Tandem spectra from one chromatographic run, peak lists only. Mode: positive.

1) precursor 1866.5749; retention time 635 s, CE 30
MZ	81.0699	82.0733	95.0852	116.2811	150.3206	222.9922	257.9231	283.7595	304.1947	304.2309	675.5274	931.7749	932.7750	957.7867	958.7939	1264.1221
INTENSITY	7	5	5	5	7	6	6	6	18	7	9	86	93	98	100	7

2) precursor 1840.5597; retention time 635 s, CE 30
MZ	102.4004	102.8270	103.1660	103.3475	126.6683	184.2062	192.5494	248.9381	304.2272	321.3599	905.7551	906.7629	931.7719	932.7728	957.7905	958.7894	1151.5830	1205.8521
INTENSITY	5	5	4	5	5	5	5	5	16	5	41	34	76	100	43	60	6	5

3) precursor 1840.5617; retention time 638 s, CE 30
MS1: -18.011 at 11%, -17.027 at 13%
MZ	73.4306	73.8574	92.5225	100.1166	121.3238	127.2951	304.2235	489.4457	757.6853	905.7523	906.7578	931.7711	932.7788	957.7927	958.8051	1327.5856
INTENSITY	7	7	7	7	8	7	41	7	8	34	43	100	90	53	69	8

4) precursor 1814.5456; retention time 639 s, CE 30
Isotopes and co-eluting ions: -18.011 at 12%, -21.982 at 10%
MZ	81.0696	85.0452	136.9890	141.5714	168.7168	186.6522	304.2050	315.6411	345.6758	579.5333	649.5184	905.7516	906.7634	931.7736	932.7723	952.4743	1332.6141
INTENSITY	5	4	5	5	5	5	23	5	5	5	7	92	93	100	96	6	5

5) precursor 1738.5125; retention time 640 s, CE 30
MZ	109.1012	247.9891	304.2119	647.5041	856.7385	905.7542	906.7585	931.7691	932.7758
INTENSITY	4	5	24	5	5	31	34	81	100

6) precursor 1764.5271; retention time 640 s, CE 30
MZ	304.1986	647.4976	855.7394	856.7405	881.7527	905.7462	906.7502	931.7717	932.7765	957.7886	958.7830
INTENSITY	14	4	24	13	4	13	13	85	100	21	22

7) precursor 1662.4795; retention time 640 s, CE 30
MZ	71.0854	95.0851	304.2101	314.0957	551.5007	573.4901	599.5018	713.6746	829.7284	830.7280	855.7411	856.7443
INTENSITY	5	4	22	4	7	12	7	4	48	51	96	100

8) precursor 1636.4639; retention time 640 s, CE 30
MZ	92.8272	174.7691	195.9515	238.6493	304.1964	551.4998	573.4850	713.8422	829.7189	830.7297	959.6823
INTENSITY	7	8	9	7	38	10	8	10	70	100	9

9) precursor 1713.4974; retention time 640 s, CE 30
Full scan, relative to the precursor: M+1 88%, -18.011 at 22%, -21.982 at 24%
MZ	147.1479	164.8767	176.1837	204.3650	304.1886	304.2294	308.9100	325.6111	681.9804	710.9796	725.0511	829.7310	830.7274	905.7586	906.7594
INTENSITY	5	4	5	5	8	9	5	4	4	6	4	6	8	93	100

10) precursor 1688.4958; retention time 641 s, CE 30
MZ	95.0856	304.1912	304.2301	551.5018	577.5187	599.4984	829.7264	830.7208	855.7412	856.7440	881.7597	882.7536
INTENSITY	10	5	5	4	7	9	8	10	100	86	22	26

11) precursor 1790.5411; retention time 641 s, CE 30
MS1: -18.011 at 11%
MZ	71.4486	78.8927	95.0859	98.1547	135.8425	149.8305	157.9078	166.9049	174.9001	304.2096	509.3688	557.9139	559.6808	644.3265	647.4968	653.5618	710.9304	746.1324	881.7581	919.4794	931.7789	932.7654	957.7779	958.7814	983.7980	984.8052
INTENSITY	11	11	14	11	11	11	14	11	12	62	12	15	14	13	12	13	16	13	14	12	90	100	68	59	15	13

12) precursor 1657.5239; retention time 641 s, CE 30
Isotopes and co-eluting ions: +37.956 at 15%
MZ	95.0854	107.4845	109.1012	175.0950	191.0719	302.7271	304.1921	465.3089	551.5016	552.5041	577.5164	578.5165	713.8552	760.8814	844.9303
INTENSITY	11	11	14	9	10	13	47	11	100	52	58	36	16	14	12

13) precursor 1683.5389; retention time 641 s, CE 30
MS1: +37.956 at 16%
MZ	71.0859	81.0699	83.0856	85.1013	95.0859	109.1015	304.1985	325.4720	551.5056	552.5066	577.5177	578.5217	603.5304	713.9335
INTENSITY	5	6	8	6	18	6	22	4	68	34	100	57	7	5

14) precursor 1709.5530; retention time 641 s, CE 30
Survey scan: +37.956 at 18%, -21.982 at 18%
MZ	71.0855	73.3924	81.0700	83.0855	85.1011	95.0856	97.1011	109.1016	121.1007	185.3467	204.0479	304.1981	551.5035	552.5102	577.5205	578.5216	603.5337	604.5388	713.6339	1588.0765
INTENSITY	7	5	24	11	7	26	7	11	4	4	5	22	26	8	100	48	26	10	7	6

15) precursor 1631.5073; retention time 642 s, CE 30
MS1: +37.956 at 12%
MZ	71.4558	82.9124	138.6430	204.3471	251.3577	265.5289	304.2130	330.1128	551.5073	641.9686	699.4985	710.9606	1139.1384
INTENSITY	16	22	19	21	21	19	100	18	35	21	21	21	21

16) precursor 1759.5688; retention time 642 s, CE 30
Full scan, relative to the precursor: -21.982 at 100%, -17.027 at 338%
MZ	81.0698	88.8126	95.0853	161.9166	179.3644	203.1792	236.4943	287.2369	304.1951	551.4988	577.5174	590.0609	605.5489	714.0267	714.1533	725.6334
INTENSITY	24	21	38	21	23	35	21	26	95	39	87	20	100	26	25	26

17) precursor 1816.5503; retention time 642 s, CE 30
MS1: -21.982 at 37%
MZ	82.5263	304.1977	317.2053	710.9957	801.5093	881.7567	907.7665	931.7656	932.7737	957.7831	983.8026	1009.8140
INTENSITY	9	25	10	14	10	19	34	53	14	57	100	13

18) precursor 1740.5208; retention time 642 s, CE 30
MZ	95.0856	304.2204	577.5175	599.4997	625.5155	855.7385	881.7565	906.7588	907.7715	932.7664
INTENSITY	6	6	6	9	8	20	100	8	42	7

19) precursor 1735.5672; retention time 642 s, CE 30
MZ	81.0699	83.0857	95.0857	97.1014	104.6505	107.6556	112.5901	121.1012	149.1317	188.1774	304.2057	313.2785	382.0103	442.4502	551.5057	577.5203	578.5209	603.5350	604.5364	711.1825	1065.7709	1102.3024
INTENSITY	9	7	19	6	4	4	4	4	4	5	20	5	5	5	6	100	52	91	45	7	5	6

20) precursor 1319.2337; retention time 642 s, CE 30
MZ	78.9320	141.9912	301.8921	304.1921	304.2305	369.3534	370.3548	712.4542	769.8391	992.1395	1209.0386
INTENSITY	11	10	11	46	20	100	52	16	14	11	11

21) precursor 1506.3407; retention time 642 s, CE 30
MZ	152.7438	215.0663	257.9495	304.1873	304.2275	528.0252	555.0358	696.4751	710.9923	855.7385	856.7451
INTENSITY	27	30	27	51	100	26	31	34	34	62	50

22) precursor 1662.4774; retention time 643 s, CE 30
MZ	95.0857	304.2074	551.5021	573.4868	574.4857	577.5143	599.4973	600.5010	829.7250	830.7283	855.7412	856.7448
INTENSITY	8	7	8	10	5	5	6	5	49	51	98	100

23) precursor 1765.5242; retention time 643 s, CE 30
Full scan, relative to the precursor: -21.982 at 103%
MZ	304.1876	304.2284	649.5271	713.7237	855.7360	856.7388	882.7666	905.7516	906.7614	931.5829	931.7725	932.7748	958.7901
INTENSITY	9	10	5	6	18	15	6	17	19	4	72	100	6

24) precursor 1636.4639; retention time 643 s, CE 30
MZ	70.4488	77.5835	82.0264	98.0815	110.5856	124.8583	167.6091	274.9034	288.9730	297.8619	304.2021	555.2258	710.9820	829.7197	830.7325	1579.0563
INTENSITY	9	12	11	9	11	11	9	11	12	10	53	12	18	84	100	12

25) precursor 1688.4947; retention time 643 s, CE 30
MZ	81.0698	95.0856	573.4833	577.5200	599.5010	600.5058	829.7247	830.7281	855.7410	856.7443	881.7560	882.7605
INTENSITY	4	6	6	6	10	4	13	12	100	95	35	37

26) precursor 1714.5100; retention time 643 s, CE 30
MZ	71.0856	81.0699	83.0856	95.0844	97.1014	109.1012	551.4996	573.4835	577.5181	578.5201	599.5008	600.5059	625.5163	855.7406	856.7438	881.7561	882.7593	907.7747	908.7758
INTENSITY	5	8	6	9	5	5	4	4	10	6	12	8	6	69	67	99	100	9	11

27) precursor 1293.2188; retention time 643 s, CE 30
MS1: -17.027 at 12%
MZ	101.9893	145.8715	147.1170	188.0582	202.1960	304.1924	304.2341	369.3517	370.3558	447.0520	713.9299	1085.6538
INTENSITY	11	13	19	13	12	55	28	100	49	14	18	13

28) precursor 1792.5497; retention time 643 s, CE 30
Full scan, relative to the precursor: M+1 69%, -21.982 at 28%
MZ	304.1949	603.5401	625.5131	881.7511	907.7719	931.7638	932.7651	933.7877	958.7822
INTENSITY	11	4	12	12	100	12	18	27	5

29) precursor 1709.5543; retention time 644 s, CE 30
MZ	71.0858	81.0699	83.0855	85.1011	95.0856	97.1015	109.1010	121.1012	239.2371	265.2523	304.1969	551.5048	552.5068	577.5187	578.5229	603.5358	604.5381
INTENSITY	10	17	15	8	20	11	13	8	7	5	8	31	17	100	51	35	18

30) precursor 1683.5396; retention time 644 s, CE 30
MZ	71.0857	81.0697	83.0856	85.1012	95.0856	97.1013	109.1012	239.2369	265.2534	304.2039	551.5042	552.5066	577.5186	578.5235	603.5358	604.5361
INTENSITY	11	17	10	11	22	8	12	5	4	13	62	34	100	52	12	4

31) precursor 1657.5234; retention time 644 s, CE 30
MZ	82.3658	84.5586	104.9545	304.2283	551.5031	552.5082	577.5184	578.5174	710.9409	953.7100
INTENSITY	14	12	14	37	100	48	70	16	21	15

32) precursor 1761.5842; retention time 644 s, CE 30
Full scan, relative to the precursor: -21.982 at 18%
MZ	71.0857	81.0701	83.0860	92.8360	93.0700	95.0858	97.1017	109.1013	265.2534	304.1923	360.5379	577.5206	578.5228	603.5346	604.5373	607.4124	711.0057	731.7468	1226.2987	1570.5312
INTENSITY	4	17	6	4	5	22	4	6	6	11	4	43	22	100	47	4	5	4	4	4

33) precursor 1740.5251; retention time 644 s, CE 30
MZ	81.0699	83.0855	95.0853	109.1013	577.5181	578.5208	599.5023	600.5091	603.5346	604.5371	625.5138	626.5211	855.7401	856.7431	881.7565	882.7596	907.7720	908.7750
INTENSITY	6	5	8	4	8	4	10	5	8	5	10	6	24	23	100	94	45	52

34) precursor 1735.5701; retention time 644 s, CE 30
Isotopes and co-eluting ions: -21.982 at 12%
MZ	71.0856	81.0700	83.0854	93.0699	95.0856	97.1013	109.1010	121.1013	123.1170	135.1171	265.2529	304.1927	304.2334	551.5049	577.5187	578.5223	603.5346	604.5377
INTENSITY	8	16	18	8	25	15	17	10	4	9	13	5	4	15	100	54	89	41

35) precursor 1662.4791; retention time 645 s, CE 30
MZ	81.0695	95.0851	95.1907	304.2180	462.3107	520.0877	551.5003	552.5067	573.4856	574.4874	577.5183	599.4981	829.7288	830.7224	855.5680	855.7393	856.7431
INTENSITY	6	8	4	23	4	4	8	5	15	5	6	8	40	32	6	87	100

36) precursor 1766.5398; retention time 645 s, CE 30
MZ	81.0702	83.0855	95.0856	97.1011	109.1009	599.4991	603.5368	625.5184	626.5173	881.7566	882.7601	907.7724	908.7760	933.7877	934.7886
INTENSITY	8	5	8	5	5	6	9	12	7	69	69	95	100	13	12

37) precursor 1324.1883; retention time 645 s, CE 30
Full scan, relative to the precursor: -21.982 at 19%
MZ	304.1857	304.2251	310.1254	522.1290	673.5901	712.3718
INTENSITY	18	39	9	10	100	13

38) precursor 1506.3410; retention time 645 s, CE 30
MZ	82.4578	84.1123	101.8552	185.2510	192.9036	211.8786	221.8275	304.1914	304.2287	717.1496
INTENSITY	38	39	43	39	43	37	41	74	100	43

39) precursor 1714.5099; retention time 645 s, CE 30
MZ	81.0699	83.0856	95.0847	97.1011	109.1014	121.1012	551.5037	573.4897	577.5198	578.5186	599.5021	600.5029	603.5324	625.5194	855.7415	856.7434	881.7567	882.7599	907.7721	908.7742
INTENSITY	6	5	8	4	5	4	5	5	15	6	18	8	5	8	68	63	93	100	9	12

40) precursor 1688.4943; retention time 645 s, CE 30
MZ	95.0857	304.2259	573.4839	577.5198	599.5009	829.7283	830.7329	855.7413	856.7444	881.7578	882.7612
INTENSITY	11	8	7	9	10	9	11	98	100	33	33

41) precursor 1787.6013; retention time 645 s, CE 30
MZ	80.7093	81.0701	83.0859	90.4740	93.0701	95.0857	97.1014	109.1016	111.2455	115.3827	141.0616	163.1774	271.7189	304.1877	304.2283	577.5220	603.5342	604.5400	605.5528	619.8508	629.5444	709.4000	913.6429	1322.5150	1482.7509	1571.3046
INTENSITY	5	9	9	6	6	20	6	10	5	5	5	6	6	12	18	10	100	39	8	6	22	6	6	7	6	6

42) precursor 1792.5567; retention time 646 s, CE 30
MZ	81.0697	95.0854	304.2104	603.5305	625.5141	626.5150	881.7567	882.7636	907.7722	908.7758	933.7856	934.7903
INTENSITY	7	9	9	8	10	7	18	13	100	100	33	34

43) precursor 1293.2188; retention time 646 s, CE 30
MZ	83.9482	185.0798	304.2112	307.1782	341.7400	369.3517	937.8937	1137.9402
INTENSITY	14	16	79	16	15	100	18	18

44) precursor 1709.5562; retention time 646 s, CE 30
MZ	71.0856	74.6551	81.0699	83.0855	85.1012	95.0855	97.1011	109.1009	304.2122	387.6176	428.5082	455.7150	551.4999	552.5042	577.5196	578.5225	579.5314	603.5339	604.5348	714.0990
INTENSITY	6	5	21	9	8	21	6	4	34	6	5	5	32	22	100	58	7	37	21	6

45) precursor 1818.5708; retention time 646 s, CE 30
MZ	76.4124	98.0254	124.1880	124.4455	267.3819	301.0391	304.2260	538.7010	604.9080	699.8384	907.7717	908.7759	933.7935	934.7953	1129.7914
INTENSITY	8	8	8	8	8	7	36	9	9	8	72	65	84	100	8

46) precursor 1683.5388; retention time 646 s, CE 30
MZ	97.8703	124.5224	124.5878	125.3515	176.5724	258.1570	304.2094	350.0317	369.6866	405.6719	551.5032	577.5176	578.5247	1426.4547
INTENSITY	15	16	14	15	14	19	100	17	15	15	31	69	31	19

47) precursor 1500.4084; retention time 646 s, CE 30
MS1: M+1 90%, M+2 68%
MZ	91.0573	107.3335	116.6809	139.4054	147.9171	167.0551	221.0873	239.0955	255.4545	274.3517	299.0616	304.1935	306.1497	355.0661	403.8677	710.9242	725.4332
INTENSITY	43	36	38	37	36	49	33	61	34	44	70	100	38	42	37	41	41

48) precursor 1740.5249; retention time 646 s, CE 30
MZ	81.0699	95.0854	304.2048	577.5172	599.4948	600.5052	603.5345	625.5156	855.7386	856.7458	881.7567	882.7599	907.7719	908.7759
INTENSITY	5	5	5	6	7	4	6	7	19	18	98	100	42	43

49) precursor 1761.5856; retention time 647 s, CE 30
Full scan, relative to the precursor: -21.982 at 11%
MZ	81.0700	83.0856	84.1369	93.0702	95.0855	97.1015	109.1014	121.1013	135.1169	149.1328	247.2424	304.1930	304.2335	353.3599	482.0223	575.5012	576.5099	577.5171	578.5230	579.5347	583.1526	601.5176	602.5170	603.5344	604.5397	605.5488	901.6279	1492.8064
INTENSITY	14	20	6	8	32	13	11	7	11	8	6	12	12	7	6	7	7	57	12	8	7	10	7	100	44	13	8	7

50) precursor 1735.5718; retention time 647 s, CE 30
MZ	81.0701	83.0858	85.1014	95.0856	132.7003	154.2961	304.1870	304.2280	551.4977	552.5070	575.5042	576.5070	577.5185	578.5225	579.5344	603.5327	604.5380
INTENSITY	24	18	10	52	9	10	26	20	14	10	40	12	100	60	16	98	69

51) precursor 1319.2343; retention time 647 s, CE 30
MZ	304.2154	351.8007	353.4095	369.3534	383.4243	460.9063	542.9112	710.8640	908.9188	1296.6980
INTENSITY	100	23	24	46	21	22	22	23	24	29

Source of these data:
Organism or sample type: Homo sapiens
Instrument: Thermo Q Exactive HF hybrid Orbitrap
Study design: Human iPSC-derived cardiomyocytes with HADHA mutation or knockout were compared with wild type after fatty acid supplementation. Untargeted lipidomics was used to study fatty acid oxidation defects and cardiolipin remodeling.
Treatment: fatty acid supplementation
Genotype: wild type
Mass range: highmz
Time: 12 days
Material: iPSC-derived cardiomyocytes
Method: reversed phase C18, positive mode
Project: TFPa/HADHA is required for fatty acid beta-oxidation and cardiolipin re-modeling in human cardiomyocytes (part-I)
